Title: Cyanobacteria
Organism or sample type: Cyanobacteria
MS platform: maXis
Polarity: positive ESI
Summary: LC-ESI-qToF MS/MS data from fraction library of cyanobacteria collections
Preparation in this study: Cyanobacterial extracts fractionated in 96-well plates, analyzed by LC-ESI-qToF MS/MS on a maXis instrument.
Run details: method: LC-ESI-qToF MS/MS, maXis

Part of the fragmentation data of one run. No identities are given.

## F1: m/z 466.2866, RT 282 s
mass/charge: 98.974 134.098 155.086 182.993 189.998 211.026 233.157 234.151 235.148 266.117 287.235 304.118 310.315 311.189 315.209 317.201 333.908 347.178 366.152 367.108 376.129 388.203 389.250 407.216 433.840 436.210 440.171 464.241
Abund: 0.51 1.00 0.58 0.60 0.56 0.66 0.57 0.70 0.51 0.69 0.53 0.52 0.58 0.52 0.60 0.53 0.65 0.51 0.57 0.60 0.52 0.51 0.55 0.70 0.51 0.52 0.51 0.97

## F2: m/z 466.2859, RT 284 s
mass/charge: 129.045 131.046 131.085 137.976 144.181 159.206 185.023 194.079 234.147 234.188 235.081 236.906 248.150 311.187 314.264 321.993 326.166 328.116 330.120 341.212 368.127 370.157 385.178 395.007 404.166 419.432 420.757 421.215
Abund: 0.26 0.30 0.29 0.24 0.29 0.26 0.27 0.27 1.00 0.33 0.26 0.25 0.25 0.48 0.32 0.25 0.27 0.26 0.32 0.25 0.29 0.34 0.26 0.25 0.25 0.26 0.25 0.25

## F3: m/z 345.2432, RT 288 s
mass/charge: 91.050 146.070 151.125 152.083 160.122 162.066 169.102 175.071 184.155 185.131 189.086 197.134 204.183 216.150 219.064 235.095 236.105 247.089 258.176 264.070 277.082 277.185 283.169 289.188 321.165 329.180 343.183 343.226
Abund: 0.62 0.45 0.46 0.44 0.46 0.44 0.38 0.42 0.37 0.48 0.38 0.45 0.39 0.38 0.37 1.00 0.41 0.42 0.50 0.50 0.38 0.43 0.39 0.37 0.50 0.40 0.98 0.86

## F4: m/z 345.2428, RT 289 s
mass/charge: 123.116 133.060 146.068 149.060 155.108 159.119 162.064 175.073 176.081 177.046 203.152 205.088 209.131 211.926 213.217 219.062 235.092 239.098 267.798 271.067 273.800 299.156 301.168 303.185 325.177 343.190 343.216 343.266
Abund: 0.73 0.47 0.67 0.52 0.51 0.49 0.56 0.47 0.50 0.50 0.61 0.49 0.64 0.48 0.64 0.63 1.00 0.48 0.50 0.52 0.55 0.68 0.53 0.49 0.63 0.80 0.72 0.94

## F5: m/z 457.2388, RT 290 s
mass/charge: 109.061 111.042 119.014 137.061 195.120 200.041 211.064 229.158 236.145 239.018 247.092 257.103 274.086 283.994 317.049 325.721 331.180 332.162 360.139 365.163 381.097 421.209 422.208 424.221 426.228 437.191 453.538 454.946
Abund: 0.56 0.89 0.52 0.52 0.50 0.64 0.52 0.51 0.53 0.56 0.51 0.55 0.51 0.66 0.62 0.55 0.53 0.56 0.69 0.50 0.51 0.58 1.00 0.65 0.62 0.51 0.67 0.62

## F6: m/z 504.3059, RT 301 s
mass/charge: 128.075 140.104 157.025 163.117 164.107 166.121 189.130 203.008 240.155 241.071 246.121 255.091 259.090 272.231 329.278 344.307 357.121 357.357 369.124 372.258 374.007 382.131 404.395 446.208 472.754 482.150 490.200 502.256
Abund: 0.68 0.61 0.53 0.61 0.65 0.65 0.68 0.65 0.68 0.65 0.66 0.60 0.83 0.52 0.69 0.53 0.55 0.66 0.65 0.75 0.53 0.55 0.62 0.81 0.53 0.68 0.56 1.00

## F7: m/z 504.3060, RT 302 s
mass/charge: 133.068 134.098 170.029 177.059 191.102 191.138 211.110 248.188 288.251 293.206 303.036 305.069 321.171 339.098 344.107 347.151 349.169 367.177 370.107 375.181 395.272 410.253 411.189 411.257 427.038 449.192 457.870 502.249
Abund: 0.49 0.59 0.54 0.52 0.52 0.51 0.52 0.49 0.48 0.47 0.47 0.51 0.63 0.66 0.51 0.63 0.69 0.47 0.60 0.52 0.49 0.51 0.68 0.69 0.48 0.79 0.60 1.00

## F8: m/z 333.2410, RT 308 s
mass/charge: 74.962 87.905 117.070 135.074 159.078 163.069 165.114 176.114 179.037 179.962 193.081 203.098 204.111 207.105 220.164 229.080 245.114 246.118 247.125 249.081 265.180 273.194 281.210 285.219 313.174 313.291 315.188 331.190
Abund: 0.07 0.08 0.09 0.07 0.07 0.10 0.07 0.07 0.08 0.07 0.07 0.08 0.52 0.17 0.08 0.07 1.00 0.20 0.10 0.11 0.08 0.07 0.07 0.07 0.08 0.09 0.08 0.16

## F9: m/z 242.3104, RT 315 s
mass/charge: 45.981 97.103 111.082 119.085 128.055 131.017 140.011 146.068 146.109 147.034 152.960 162.974 164.033 165.023 165.138 168.068 168.820 171.048 179.085 190.102 192.102 197.025 199.103 200.115 215.057 216.112 219.044 229.074
Abund: 0.56 0.47 0.54 0.61 0.62 0.52 0.65 0.64 0.42 0.56 0.62 1.00 0.52 0.55 0.45 0.48 0.63 0.67 0.53 0.56 0.66 0.52 0.43 0.60 0.52 0.56 0.51 0.44

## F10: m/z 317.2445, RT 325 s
mass/charge: 91.054 93.068 105.075 106.116 119.082 123.079 129.069 130.083 133.119 157.088 167.086 169.105 177.090 182.109 185.133 192.094 195.095 199.120 217.167 231.172 239.182 242.291 280.121 293.151 299.199 300.203 315.192 315.221
Abund: 0.38 0.45 0.49 0.36 0.40 0.42 0.37 0.40 0.44 0.53 0.43 0.57 0.57 0.39 0.58 0.40 0.42 0.40 0.43 0.46 0.38 0.39 0.49 0.38 1.00 0.44 0.73 0.49

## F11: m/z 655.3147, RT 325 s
mass/charge: 155.054 160.084 184.037 226.947 237.112 238.045 301.177 363.140 373.173 378.124 389.169 489.202 495.248 521.222 523.197 537.216 539.233 551.225 553.215 554.217 559.364 568.233 569.233 602.220 637.377 638.080 639.240 652.348
Abund: 0.30 0.26 0.38 0.28 0.28 0.27 0.28 0.27 0.27 0.26 0.38 0.30 0.64 0.32 0.65 0.49 0.64 0.45 0.39 0.28 0.27 1.00 0.39 0.27 0.27 0.38 0.27 0.35

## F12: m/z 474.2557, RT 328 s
mass/charge: 152.034 161.100 164.033 168.081 175.026 175.074 194.085 211.064 215.016 238.067 251.150 298.729 306.138 311.143 331.154 339.880 351.287 356.114 362.132 369.140 407.671 438.223 453.725 458.199 460.241 463.285 471.294 472.396
Abund: 0.51 0.54 0.62 0.62 0.49 0.59 0.51 0.66 0.51 0.57 0.51 0.48 0.61 0.56 1.00 0.51 0.67 0.66 0.58 0.48 0.62 0.84 0.63 0.66 0.61 0.48 0.76 0.48

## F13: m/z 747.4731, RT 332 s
mass/charge: 164.829 181.015 202.996 211.055 236.145 240.153 275.161 299.200 330.109 348.265 375.206 376.184 389.166 444.066 471.220 524.234 544.312 564.792 570.350 571.339 633.315 643.433 655.445 677.221 677.313 678.317 681.348 745.397
Abund: 0.20 0.21 0.20 0.20 0.24 0.44 0.22 0.19 0.23 0.22 0.32 0.20 0.34 0.20 0.22 0.21 0.20 0.20 0.24 0.20 0.28 0.24 0.25 0.20 1.00 0.48 0.25 0.26

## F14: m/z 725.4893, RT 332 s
mass/charge: 174.148 290.097 306.126 316.113 328.131 334.120 359.217 375.213 387.142 403.180 413.163 414.168 429.199 431.175 432.177 472.233 498.253 500.234 516.266 526.248 544.260 545.263 629.349 639.366 657.342 657.418 658.345 659.345
Abund: 0.05 0.06 0.05 0.05 0.03 0.04 0.03 0.05 0.07 0.07 0.11 0.05 0.04 0.08 0.04 0.06 0.03 0.07 0.05 0.04 0.04 0.04 0.04 0.04 1.00 0.04 0.35 0.08

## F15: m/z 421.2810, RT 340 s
mass/charge: 134.068 163.139 191.036 196.227 200.072 203.008 206.044 206.087 211.116 221.114 233.121 273.122 275.158 288.914 289.177 293.034 298.182 307.123 321.144 332.158 333.178 357.169 373.200 385.230 397.351 402.332 419.234 419.304
Abund: 0.23 0.27 0.28 0.30 0.26 0.22 0.24 0.22 0.22 0.37 0.25 0.22 0.23 0.29 0.27 0.24 0.22 0.23 0.31 0.30 0.37 0.30 1.00 0.35 0.25 0.22 0.47 0.30

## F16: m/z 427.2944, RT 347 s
mass/charge: 123.117 136.977 159.116 165.023 184.074 189.048 204.112 221.936 241.192 245.113 297.987 299.207 305.789 307.201 308.785 333.172 339.185 341.176 351.059 367.223 368.228 368.279 369.194 369.229 370.149 379.219 383.211 408.247
Abund: 0.02 0.01 0.02 0.02 0.01 0.02 0.02 0.01 0.02 0.03 0.02 0.02 0.02 0.02 0.01 0.02 0.02 0.02 0.01 1.00 0.35 0.02 0.02 0.05 0.02 0.01 0.02 0.02

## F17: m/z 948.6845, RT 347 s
mass/charge: 97.028 135.007 184.077 206.110 207.102 247.164 251.093 273.188 301.176 335.062 344.174 355.209 363.246 435.193 443.199 492.236 494.239 496.201 545.283 558.347 583.154 842.899 866.872 877.850 878.493 914.649 945.483 946.487
Abund: 0.52 0.59 1.00 0.47 0.47 0.47 0.51 0.47 0.48 0.51 0.47 0.48 0.70 0.47 0.46 0.51 0.46 0.52 0.49 0.52 0.52 0.51 0.62 0.53 0.46 0.46 0.77 0.62

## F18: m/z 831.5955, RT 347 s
mass/charge: 135.051 135.079 158.064 200.152 220.005 242.922 252.027 255.940 291.174 302.081 308.205 341.179 367.181 367.225 368.226 368.724 369.226 385.186 408.239 420.346 427.245 428.248 429.251 430.261 506.135 606.886 616.774 631.037
Abund: 0.02 0.04 0.03 0.02 0.02 0.03 0.03 0.03 0.02 0.02 0.02 0.04 0.03 0.96 0.29 0.02 0.09 0.03 0.02 0.02 1.00 0.26 0.04 0.03 0.02 0.02 0.02 0.02

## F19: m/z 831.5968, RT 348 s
mass/charge: 307.203 367.225 368.227 369.230 427.246 428.249 429.251
Abund: 0.02 0.51 0.12 0.01 1.00 0.24 0.05

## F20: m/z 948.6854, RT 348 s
mass/charge: 127.938 135.061 156.027 159.066 181.082 239.141 282.143 358.151 392.874 394.177 428.264 457.176 488.958 497.811 507.141 547.218 573.386 593.418 654.411 694.280 717.081 718.440 754.901 756.000 784.120 802.445 945.505 946.491
Abund: 0.61 0.47 0.49 0.55 0.48 0.55 0.50 0.55 0.55 0.49 0.45 0.49 0.65 0.48 0.49 0.47 0.45 0.48 0.48 0.53 0.59 0.49 0.60 0.50 0.51 0.48 1.00 0.49

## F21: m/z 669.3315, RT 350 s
mass/charge: 111.101 230.133 263.126 295.150 315.185 333.203 339.194 378.244 427.243 428.246 459.127 464.211 497.227 501.267 522.218 524.232 525.213 537.243 539.243 540.235 551.225 554.223 568.231 569.235 583.817 595.213 623.885 654.417
Abund: 0.32 0.34 0.49 0.31 0.37 0.43 0.40 0.31 1.00 0.43 0.33 0.38 0.34 0.33 0.38 0.45 0.38 0.52 0.38 0.78 0.32 0.37 0.50 0.76 0.42 0.41 0.39 0.32

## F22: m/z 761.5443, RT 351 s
mass/charge: 111.044 144.098 160.117 240.161 267.183 357.202 360.215 361.233 366.941 367.227 368.230 371.157 410.222 411.177 427.247 428.252 436.225 436.406 446.288 481.927 533.165 557.121 572.341 601.312 633.694 677.005 695.445 705.810
Abund: 0.07 0.08 0.09 0.08 0.09 0.12 0.09 0.15 0.08 0.67 0.26 0.08 0.08 0.09 1.00 0.33 0.07 0.08 0.07 0.09 0.08 0.07 0.07 0.08 0.09 0.07 0.08 0.08

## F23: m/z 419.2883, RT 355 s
mass/charge: 177.128 178.095 179.070 180.068 181.078 194.093 205.083 219.098 219.134 220.102 223.111 244.155 247.127 249.101 253.099 254.859 255.034 261.153 273.146 293.249 322.157 331.150 364.042 376.158 380.254 385.235 400.204 417.258
Abund: 0.10 0.10 0.53 0.09 0.10 0.09 0.09 1.00 0.14 0.28 0.12 0.11 0.20 0.11 0.10 0.09 0.09 0.12 0.40 0.09 0.09 0.13 0.09 0.09 0.09 0.13 0.10 0.15

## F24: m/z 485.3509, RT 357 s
mass/charge: 155.066 171.116 186.126 213.110 231.884 245.132 247.215 254.148 256.065 279.219 358.039 360.252 371.157 381.179 383.194 388.247 396.143 401.169 417.227 419.175 424.177 430.202 436.244 460.766 472.184 474.288 483.253 483.316
Abund: 0.39 0.36 0.40 0.45 0.44 0.38 0.44 0.44 0.38 0.36 0.47 0.38 0.38 0.38 0.39 1.00 0.35 0.36 0.38 0.57 0.37 0.47 0.37 0.36 0.38 0.44 0.42 0.42

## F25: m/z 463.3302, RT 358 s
mass/charge: 115.945 124.969 134.103 165.097 166.055 169.105 201.108 203.017 207.042 208.100 229.075 251.119 259.115 327.177 331.173 349.168 350.151 367.220 383.167 396.868 401.165 421.191 428.009 430.318 437.234 441.083 452.298 460.266
Abund: 0.75 0.96 0.93 0.78 0.73 0.76 0.95 0.71 0.89 0.87 0.73 0.82 0.85 0.71 0.91 0.85 0.73 0.76 0.85 0.85 0.80 1.00 0.96 0.75 0.75 0.96 0.82 0.98

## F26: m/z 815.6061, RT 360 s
mass/charge: 138.130 177.162 185.086 203.110 252.081 260.079 274.921 292.156 335.229 361.226 362.236 367.226 379.193 385.175 388.270 395.243 405.176 419.168 419.241 425.211 427.281 436.681 529.363 598.154 654.417 681.454 690.333 782.233
Abund: 0.62 0.57 0.54 0.53 0.62 0.76 0.53 0.68 0.55 0.58 0.53 0.57 0.55 0.59 0.89 1.00 0.59 0.72 0.72 0.57 0.63 0.66 0.61 0.63 0.55 0.55 0.80 0.72

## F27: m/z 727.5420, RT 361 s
mass/charge: 147.039 205.125 217.134 219.097 271.142 273.155 289.127 327.162 360.233 363.249 366.122 367.223 385.237 386.190 387.247 388.262 412.287 415.225 428.256 440.200 451.265 456.134 513.817 555.219 556.312 569.340 658.345 714.377
Abund: 0.61 0.84 0.80 0.59 0.64 0.62 0.59 0.80 0.67 0.84 0.67 0.59 0.62 0.80 0.64 0.72 0.80 0.80 0.77 0.64 0.59 0.83 0.61 0.75 0.67 0.67 0.66 1.00

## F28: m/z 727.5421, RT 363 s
mass/charge: 160.041 177.101 187.037 199.095 230.129 307.204 308.149 311.164 321.247 331.202 344.905 347.178 349.238 361.239 363.124 371.158 389.200 414.188 424.324 459.310 477.965 516.328 537.266 568.814 651.198 664.262 691.499 723.452
Abund: 0.75 0.75 0.83 0.87 0.80 1.00 0.68 0.72 0.77 0.73 0.73 0.88 0.73 0.77 0.73 0.87 0.70 0.92 0.68 0.77 0.77 0.82 0.75 0.93 0.78 0.82 0.72 0.73

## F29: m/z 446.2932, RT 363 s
mass/charge: 132.094 161.088 163.077 177.085 177.130 181.074 187.069 193.077 204.112 205.084 243.953 245.116 255.136 267.139 286.146 299.159 317.049 326.087 357.169 358.197 362.654 381.280 383.205 397.194 406.105 412.134 437.217 443.308
Abund: 0.45 0.60 0.60 0.54 0.49 0.48 0.46 0.46 0.48 0.71 0.52 0.45 0.54 0.48 1.00 0.52 0.47 0.48 0.75 0.48 0.53 0.46 0.47 0.68 0.47 0.47 0.66 0.51

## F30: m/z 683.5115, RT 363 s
mass/charge: 171.014 219.000 240.078 262.114 285.142 288.150 290.139 317.170 343.211 361.235 370.134 392.890 413.245 419.233 425.062 427.243 454.500 521.245 527.236 550.971 553.131 561.256 561.449 614.823 676.885 680.269 681.297 681.404
Abund: 0.70 0.72 0.67 0.57 0.55 0.78 0.72 0.58 0.58 0.55 0.70 0.57 0.67 0.55 0.58 1.00 0.70 0.55 0.78 0.60 0.57 0.61 0.55 0.60 0.64 0.63 0.66 0.61

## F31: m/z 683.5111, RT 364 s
mass/charge: 92.929 194.082 217.052 227.076 227.100 229.116 293.061 294.108 317.216 327.191 363.183 367.276 371.157 418.309 428.243 432.350 453.271 496.826 498.295 509.667 521.904 577.249 607.077 611.266 615.228 617.663 667.717 681.387
Abund: 0.67 0.89 0.68 0.89 0.78 0.70 0.76 0.87 0.70 0.84 0.81 0.70 0.95 0.79 1.00 0.71 0.75 0.71 0.70 0.76 0.76 0.70 0.71 0.78 0.81 0.97 0.70 0.76

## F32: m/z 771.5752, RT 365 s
mass/charge: 115.017 123.085 231.190 241.090 282.112 308.191 361.230 368.073 375.185 383.162 387.658 395.184 395.241 433.300 466.347 474.746 492.020 577.908 595.033 634.263 686.854 724.420 738.757 742.081 753.469 764.404 768.554 771.580
Abund: 0.53 0.49 0.53 0.44 0.63 0.46 0.54 0.51 0.45 0.51 0.49 0.51 0.45 0.73 0.47 0.52 0.54 0.62 0.46 0.47 0.48 0.49 0.49 0.53 0.54 0.45 0.81 1.00

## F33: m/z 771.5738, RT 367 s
mass/charge: 189.160 205.083 228.096 255.034 265.154 287.148 296.227 301.139 307.266 311.174 331.173 343.189 345.241 357.203 364.202 371.153 395.117 509.204 566.638 611.266 681.780 696.410 710.378 724.404 767.378 769.060 769.449 769.934
Abund: 0.62 0.56 0.51 0.57 0.59 0.55 0.51 1.00 0.52 0.51 0.52 0.65 0.55 0.56 0.61 0.52 0.59 0.59 0.55 0.85 0.88 0.55 0.55 0.59 0.56 0.59 0.64 0.56

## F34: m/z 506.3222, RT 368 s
mass/charge: 73.058 104.105 133.088 151.049 190.918 219.094 251.021 286.110 295.259 310.217 344.235 364.159 367.224 387.106 391.169 407.413 410.346 425.214 427.240 430.276 443.291 450.234 451.663 452.238 470.288 472.287 494.022 501.059
Abund: 0.47 0.45 0.50 0.44 0.42 0.83 0.42 0.57 0.40 0.40 0.64 0.70 0.48 0.40 0.41 0.42 0.43 0.61 0.54 0.51 0.41 0.44 0.45 0.63 1.00 0.53 0.41 0.47

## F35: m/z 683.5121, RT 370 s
mass/charge: 119.085 149.058 199.069 201.087 271.154 272.149 277.135 289.181 291.120 315.158 337.236 351.238 374.176 385.249 435.220 490.804 491.355 501.707 507.845 540.203 564.783 578.201 597.341 602.199 667.234 672.817 676.062 680.477
Abund: 0.60 0.77 0.60 0.60 0.67 0.72 0.60 0.60 0.59 0.60 0.59 0.63 0.66 0.66 0.82 0.69 0.59 0.58 0.59 0.63 0.61 0.61 1.00 0.67 0.67 0.63 0.65 0.77

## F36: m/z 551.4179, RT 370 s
mass/charge: 135.077 146.070 170.988 199.100 218.029 246.130 262.104 303.151 352.208 357.177 386.034 387.079 389.168 389.211 420.089 425.120 449.184 473.161 481.267 492.219 494.195 509.204 513.339 531.443 536.390 547.404 549.205 549.244
Abund: 0.58 0.66 0.60 0.68 0.85 1.00 0.87 0.60 0.74 0.64 0.66 0.73 0.92 0.63 0.79 0.82 0.79 0.94 0.76 0.73 0.79 0.68 0.73 0.68 0.63 0.61 0.90 0.68

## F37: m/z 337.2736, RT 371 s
mass/charge: 91.938 125.129 126.048 130.835 133.065 149.093 150.096 167.100 192.143 193.107 194.128 195.135 207.100 223.130 232.141 234.149 248.157 261.218 263.160 268.962 275.194 281.231 294.907 298.072 307.162 307.223 319.221 320.226
Abund: 0.20 0.17 0.18 0.18 0.19 1.00 0.22 0.18 0.21 0.20 0.54 0.25 0.18 0.29 0.17 0.17 0.22 0.22 0.46 0.21 0.18 0.19 0.21 0.19 0.21 0.21 0.98 0.20

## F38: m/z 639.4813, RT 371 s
mass/charge: 164.063 174.937 179.138 185.096 191.066 230.848 240.019 255.123 264.199 277.032 296.179 301.141 303.144 359.138 359.212 360.184 361.231 362.143 370.218 374.669 381.672 395.102 410.237 419.228 430.275 507.329 513.255 581.346
Abund: 0.33 0.34 0.31 0.33 0.36 0.36 0.31 0.33 0.41 0.36 0.35 0.34 0.34 1.00 0.51 0.32 0.53 0.37 0.33 0.41 0.33 0.38 0.42 0.52 0.37 0.33 0.54 0.41

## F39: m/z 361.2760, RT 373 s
mass/charge: 103.985 115.053 119.084 129.068 133.100 151.110 161.130 175.151 183.117 191.067 192.080 221.160 227.949 228.072 231.099 235.139 245.115 255.126 274.188 301.217 325.214 341.206 342.204 343.228 344.233 359.137 359.217 359.331
Abund: 0.05 0.05 0.07 0.06 0.06 0.06 0.05 0.05 0.05 0.34 0.05 0.05 0.05 0.06 0.06 0.05 0.09 0.05 0.06 0.05 0.05 0.08 0.05 0.09 0.05 1.00 0.13 0.06

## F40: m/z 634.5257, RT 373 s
mass/charge: 135.084 148.083 183.139 199.111 235.143 239.126 240.102 256.306 269.086 293.126 301.147 314.179 325.180 332.662 338.198 359.133 359.214 361.261 450.177 455.344 456.717 491.285 492.281 518.240 613.338 617.421 620.410 632.422
Abund: 0.34 0.35 0.31 0.40 0.33 0.32 0.46 0.33 0.33 0.32 0.81 0.37 0.31 0.33 0.34 0.51 0.49 0.33 0.37 0.37 0.34 0.37 0.34 0.39 0.37 1.00 0.33 0.36

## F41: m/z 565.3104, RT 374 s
mass/charge: 134.100 165.066 184.139 205.091 205.125 206.126 226.952 269.157 310.136 330.051 337.228 361.245 410.027 411.342 413.151 418.271 463.369 465.230 479.201 495.234 498.694 507.158 519.093 521.219 522.220 547.231 550.219 563.222
Abund: 0.27 0.33 0.41 0.27 0.31 0.32 0.38 0.31 0.27 0.30 0.32 0.31 0.31 0.27 0.28 0.28 0.32 0.29 0.37 0.47 0.33 0.33 0.27 0.68 0.50 0.27 1.00 0.50

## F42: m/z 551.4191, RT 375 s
mass/charge: 121.137 128.066 142.053 163.076 170.991 197.053 209.903 239.177 243.049 265.203 302.095 317.124 327.713 343.698 389.085 393.075 465.193 465.250 466.243 474.764 484.240 489.499 523.282 530.356 532.227 542.211 547.216 549.402
Abund: 0.23 0.35 0.26 0.24 0.23 0.27 0.26 0.23 0.23 0.24 0.26 0.24 0.25 0.29 0.28 0.23 0.33 1.00 0.35 0.25 0.24 0.35 0.31 0.23 0.25 0.23 0.30 0.26

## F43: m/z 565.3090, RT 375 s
mass/charge: 199.117 204.004 231.175 278.083 278.149 279.126 288.941 289.113 293.163 313.280 346.033 428.246 476.264 479.235 493.226 496.245 503.362 520.255 521.218 522.219 523.230 524.666 527.331 536.247 547.229 550.223 550.415 551.229
Abund: 0.25 0.25 0.25 0.27 0.25 0.29 0.24 0.24 0.25 0.26 0.24 0.29 0.24 0.25 0.29 0.27 0.25 0.26 0.77 1.00 0.35 0.30 0.25 0.26 0.89 1.00 0.24 0.45

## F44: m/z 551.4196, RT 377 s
mass/charge: 141.071 156.074 171.062 186.086 195.167 199.093 200.098 215.088 243.120 279.093 287.145 300.220 303.143 309.667 313.189 324.078 375.174 419.217 425.215 453.271 465.240 503.947 520.237 532.361 548.337 548.708 549.218 549.275
Abund: 0.31 0.31 0.32 0.64 0.31 0.66 0.35 0.40 0.34 0.36 0.43 0.31 0.45 0.35 0.44 0.31 0.35 0.31 0.38 0.31 1.00 0.40 0.36 0.32 0.31 0.32 0.72 0.49

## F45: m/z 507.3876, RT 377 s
mass/charge: 127.038 142.056 156.076 185.077 191.177 215.092 231.069 243.122 250.101 257.102 257.148 299.173 319.147 341.279 351.193 362.139 365.224 366.164 367.228 421.214 422.223 424.207 427.249 427.305 437.163 445.674 471.168 481.272
Abund: 0.89 0.41 0.36 0.37 0.53 0.44 0.37 0.68 0.53 0.36 0.43 0.43 0.36 0.45 0.38 0.36 0.50 0.36 0.49 1.00 0.63 0.47 0.48 0.46 0.38 0.44 0.36 0.39

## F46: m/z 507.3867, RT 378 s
mass/charge: 105.067 121.905 127.035 133.061 155.066 162.132 171.058 183.101 184.104 189.020 200.101 219.070 222.185 227.119 271.144 275.122 297.036 306.862 335.288 340.140 353.060 361.204 375.085 381.191 421.220 422.219 424.207 470.307
Abund: 0.35 0.34 0.36 0.30 0.64 0.41 0.53 0.30 0.36 0.32 0.30 0.32 0.31 0.31 0.32 0.33 0.32 0.34 0.33 0.30 0.32 0.32 0.42 0.82 1.00 0.64 0.41 0.37

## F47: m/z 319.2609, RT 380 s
mass/charge: 95.088 108.089 109.102 115.042 116.952 119.084 121.065 129.071 131.090 133.120 139.079 143.085 172.129 185.139 218.164 219.151 219.200 245.191 246.130 252.027 260.104 265.196 283.208 285.230 294.268 301.215 303.231 317.206
Abund: 0.37 0.34 0.35 0.57 0.33 0.52 0.36 0.36 0.34 0.36 0.35 0.53 0.33 0.33 0.32 0.33 0.36 0.39 0.35 0.34 0.38 0.65 0.36 0.35 0.37 0.96 0.69 1.00

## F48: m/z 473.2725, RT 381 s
mass/charge: 134.093 135.079 137.021 159.038 183.031 184.204 185.069 189.127 194.081 201.053 222.144 227.064 230.057 275.208 288.170 340.158 344.140 347.745 350.153 357.195 376.167 377.182 378.154 412.388 431.233 439.256 449.209 451.248
Abund: 0.49 1.00 0.42 0.44 0.54 0.50 0.57 0.49 0.41 0.50 0.44 0.44 0.48 0.47 0.50 0.68 0.43 0.58 0.43 0.46 0.47 0.48 0.50 0.53 0.43 0.49 0.42 0.59

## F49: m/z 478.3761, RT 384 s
mass/charge: 133.098 145.101 170.053 187.110 191.113 198.136 215.037 229.077 242.120 256.096 265.125 313.098 347.905 354.209 356.178 370.238 371.222 419.184 419.282 422.024 430.887 433.270 434.266 435.261 448.264 471.281 475.223 476.227
Abund: 0.34 0.40 0.35 0.37 0.32 0.31 0.34 0.30 0.40 0.33 0.31 0.34 0.34 0.35 0.38 0.33 0.35 0.33 0.33 0.37 0.47 0.31 0.45 0.62 0.36 0.48 1.00 0.33

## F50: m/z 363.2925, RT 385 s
mass/charge: 131.083 137.129 141.066 161.133 181.096 192.141 193.083 194.088 205.114 209.117 209.892 217.128 226.951 233.117 234.144 256.823 263.124 278.226 295.164 302.175 309.132 320.257 323.191 323.266 342.224 343.239 361.136 361.235
Abund: 0.25 0.28 0.31 0.25 0.27 0.30 0.78 0.26 0.25 0.25 0.25 0.38 0.34 0.52 0.28 0.29 0.27 0.32 0.29 0.29 0.37 0.25 0.28 0.25 0.39 0.31 0.58 1.00

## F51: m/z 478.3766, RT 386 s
mass/charge: 106.073 110.067 129.066 136.073 156.980 175.063 211.065 217.994 263.240 266.079 272.922 299.073 300.093 310.179 317.156 335.157 383.217 403.164 410.181 434.254 455.150 469.240 475.213 475.254 475.359 475.571 476.034 476.203
Abund: 0.85 0.85 0.68 0.68 0.70 0.97 0.71 0.73 0.77 0.71 0.86 0.79 0.79 0.80 0.76 0.73 0.68 0.68 0.74 1.00 0.71 0.77 0.95 0.74 0.70 0.85 0.92 0.86
